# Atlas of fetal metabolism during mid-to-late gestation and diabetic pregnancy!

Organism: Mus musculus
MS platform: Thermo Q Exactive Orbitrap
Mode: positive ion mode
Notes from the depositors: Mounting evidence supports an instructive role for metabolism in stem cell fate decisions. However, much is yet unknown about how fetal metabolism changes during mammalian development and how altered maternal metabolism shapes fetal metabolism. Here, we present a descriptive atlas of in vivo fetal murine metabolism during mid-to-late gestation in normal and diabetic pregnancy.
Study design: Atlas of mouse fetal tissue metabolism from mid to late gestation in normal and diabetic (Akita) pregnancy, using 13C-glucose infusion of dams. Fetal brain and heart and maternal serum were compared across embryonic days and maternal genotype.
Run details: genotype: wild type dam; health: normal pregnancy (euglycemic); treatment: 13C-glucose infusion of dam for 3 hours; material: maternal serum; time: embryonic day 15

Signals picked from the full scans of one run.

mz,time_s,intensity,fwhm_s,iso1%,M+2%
250.179,1385,4.6e4,37,17,-
117.070,1385,4.3e4,44,-,-
228.231,1385,3.5e4,44,-,-
295.237,1385,3.0e4,37,-,-
338.340,1385,2.6e4,37,-,-
200.200,1385,2.5e4,33,-,-
272.257,1385,2.5e4,40,-,-
258.242,1385,2.1e4,37,-,-
406.221,1385,2.0e4,44,-,-
332.278,1385,2.0e4,40,-,-
147.112,1385,2.0e4,82,-,-
318.299,1385,1.7e4,37,-,-
222.148,1385,1.6e4,37,-,-
267.205,1385,1.5e4,27,-,-
330.216,1385,1.5e4,40,-,-
216.195,1385,1.3e4,40,-,-
300.288,1385,1.2e4,37,-,-
258.205,1385,1.2e4,40,-,-
350.325,1385,1.2e4,37,-,-
246.195,1385,1.1e4,37,-,-
445.163,1385,1.1e4,44,-,-
306.299,1385,1.0e4,37,-,-
174.148,1385,1.0e4,50,-,-
353.265,1385,1.0e4,33,-,-
331.172,1385,1.0e4,40,-,-
447.911,1385,1.0e4,23,-,-
251.174,1385,9.8e3,30,-,-
293.221,1385,9.7e3,37,-,-
234.184,1385,9.7e3,37,-,-
524.369,1385,9.7e3,13,-,-
316.187,1385,9.5e3,20,-,-
214.216,1385,9.2e3,30,-,-
219.098,1385,9.1e3,30,-,-
177.127,1385,8.7e3,37,-,-
240.195,1385,8.7e3,13,-,-
294.205,1385,8.5e3,37,-,-
381.296,1385,8.5e3,30,-,-
256.226,1385,8.5e3,27,-,-
376.340,1385,8.1e3,23,-,-
342.168,1385,7.7e3,341,-,-
188.164,1385,7.6e3,20,-,-
287.221,1385,7.2e3,34,-,-
249.195,1388,7.4e4,37,15,-
238.179,1388,5.2e4,40,-,-
296.257,1388,4.1e4,27,19,-
224.200,1388,3.5e4,37,-,-
210.185,1388,2.5e4,37,-,-
225.195,1388,1.7e4,40,-,-
315.252,1388,1.6e4,40,-,-
220.169,1388,1.6e4,37,-,-
244.226,1388,1.6e4,44,-,-
261.159,1388,1.3e4,44,-,-
433.355,1388,1.2e4,34,-,-
616.174,1388,1.1e4,41,-,-
313.189,1388,8.6e3,40,-,-
122.096,1388,6.5e3,51,-,-
237.195,1391,1.3e5,40,15,-
212.058,1391,3.4e4,37,-,-
172.169,1391,2.1e4,40,-,-
212.173,1391,1.8e4,48,-,-
200.164,1391,1.5e4,51,-,-
181.133,1391,1.3e4,34,-,-
310.236,1391,1.3e4,27,-,-
423.247,1391,1.3e4,44,-,-
214.179,1391,1.2e4,44,-,-
195.185,1391,1.1e4,34,-,-
223.180,1391,1.1e4,33,-,-
212.136,1391,1.0e4,54,-,-
181.169,1391,9.8e3,34,-,-
226.122,1391,8.7e3,20,-,-
222.184,1391,8.3e3,27,-,-
236.200,1391,8.3e3,23,-,-
278.902,1391,7.1e3,20,-,-
193.169,1391,6.6e3,31,-,-
220.132,1394,4.5e4,37,15,-
169.133,1394,4.3e4,47,-,-
212.178,1394,3.6e4,48,-,-
202.122,1394,3.5e4,30,-,-
400.886,1394,2.8e4,79,-,-
184.169,1394,1.4e4,44,-,-
144.080,1394,1.1e4,37,-,-
139.123,1394,9.5e3,37,-,-
154.122,1394,8.9e3,41,-,-
179.117,1394,8.8e3,27,-,-
162.091,1394,8.8e3,34,-,-
219.148,1394,8.8e3,66,-,-
245.200,1394,8.2e3,27,-,-
170.153,1394,7.5e3,27,-,-
274.273,1398,1.9e5,37,16,-
246.242,1398,9.6e4,34,17,-
218.211,1398,3.5e4,41,-,-
315.078,1398,2.8e4,52,-,-
158.096,1398,2.1e4,44,-,-
226.158,1398,1.0e4,37,-,-
168.138,1398,8.8e3,169,-,-
614.569,1398,7.4e3,45,-,-
136.112,1398,7.3e3,52,-,-
313.320,1398,7.1e3,14,-,-
195.112,1398,6.4e3,31,-,-
122.060,1401,5.7e4,31,-,-
138.066,1401,1.6e4,59,-,-
137.070,1401,4.8e3,50,-,-
147.055,1405,5.9e3,29,-,-
338.882,1408,6.0e3,99,-,-
416.859,1412,3.8e3,60,-,-
155.081,1412,3.2e3,21,-,-
212.116,1416,7.3e3,39,-,-
298.345,1416,5.9e3,35,-,-
113.060,1416,3.3e3,35,-,-
241.144,1416,3.3e3,18,-,-
147.076,1423,1.5e4,112,-,-
214.252,1423,1.5e4,60,-,-
270.314,1423,6.3e3,39,-,-
145.985,1423,4.4e3,139,-,-
200.967,1423,4.4e3,121,-,-
213.195,1423,4.1e3,43,-,-
268.153,1423,3.3e3,57,-,-
242.283,1426,2.1e4,46,-,-
347.015,1426,4.7e3,53,-,-
518.898,1426,4.2e3,78,-,-
922.781,1426,3.8e3,50,-,-
369.350,1426,3.1e3,35,-,-
346.019,1433,6.1e3,96,-,-
191.127,1433,4.1e3,142,-,-
690.615,1437,5.8e3,82,-,-
714.615,1437,5.2e3,57,-,-
536.163,1437,3.8e3,85,-,-
388.340,1437,3.5e3,18,-,-
164.107,1437,3.2e3,49,-,-
900.797,1437,3.1e3,53,-,-
194.997,1440,5.3e3,195,-,-
240.135,1440,3.1e3,28,-,-
873.769,1444,4.8e3,92,-,-
124.039,1444,3.4e3,39,-,-
874.781,1447,1.2e4,106,66,-
876.795,1447,7.8e3,99,-,-
346.008,1447,5.4e3,110,-,-
171.088,1447,5.1e3,35,-,-
244.262,1447,4.3e3,42,-,-
212.015,1451,1.6e4,21,-,-
898.780,1451,3.5e3,32,-,-
872.766,1455,7.2e3,117,-,-
208.162,1455,3.6e3,71,-,-
877.799,1458,5.4e3,89,-,-
444.892,1458,3.9e3,85,-,-
495.932,1462,4.1e3,159,-,-
194.154,1462,3.7e3,89,-,-
228.268,1462,3.5e3,32,-,-
230.117,1465,3.5e3,14,-,-
110.060,1465,3.2e3,49,-,-
284.284,1469,3.4e3,35,-,-
205.107,1476,3.2e3,21,-,-
202.122,1479,3.3e3,18,-,-
139.075,1483,3.7e3,46,-,-
321.912,1483,3.7e3,18,-,-
324.142,1483,3.7e3,68,-,-
241.215,1483,3.1e3,42,-,-
237.185,1486,3.5e3,18,-,-
344.033,1490,4.1e3,21,-,-
429.370,1490,3.5e3,46,-,-
258.278,1493,5.3e3,92,-,-
257.266,1493,3.5e3,57,-,-
306.299,1493,3.3e3,57,-,-
247.225,1497,4.4e3,113,-,-
209.059,1497,3.8e3,36,-,-
288.194,1497,3.5e3,106,-,-
264.252,1497,3.5e3,21,-,-
201.148,1497,3.4e3,36,-,-
241.178,1497,3.2e3,43,-,-
500.888,1501,4.4e3,121,-,-
140.070,1501,4.2e3,67,-,-
225.184,1501,3.7e3,39,-,-
452.392,1501,3.5e3,68,-,-
224.200,1501,3.5e3,32,-,-
170.081,1501,3.1e3,32,-,-
192.138,1504,4.1e3,64,-,-
258.205,1504,3.8e3,75,-,-
408.366,1511,4.4e3,149,-,-
82.053,1511,3.8e3,28,-,-
170.154,1511,3.8e3,57,-,-
230.247,1515,5.0e4,57,16,-
257.221,1515,4.4e3,187,-,-
280.153,1515,3.8e3,29,-,-
252.048,1515,3.6e3,29,-,-
218.211,1515,3.5e3,53,-,-
304.298,1519,1.1e4,53,-,-
245.210,1519,4.4e3,103,-,-
168.096,1519,4.2e3,149,-,-
124.039,1519,3.5e3,68,-,-
122.096,1519,3.4e3,53,-,-
284.284,1519,3.2e3,18,-,-
319.165,1522,3.8e3,127,-,-
212.059,1529,1.8e4,64,-,-
380.335,1529,4.2e3,71,-,-
268.153,1529,4.0e3,134,-,-
139.086,1529,3.2e3,50,-,-
212.010,1533,2.3e4,14,-,-
171.120,1533,6.8e3,46,-,-
370.184,1533,4.3e3,85,-,-
152.070,1533,3.8e3,124,-,-
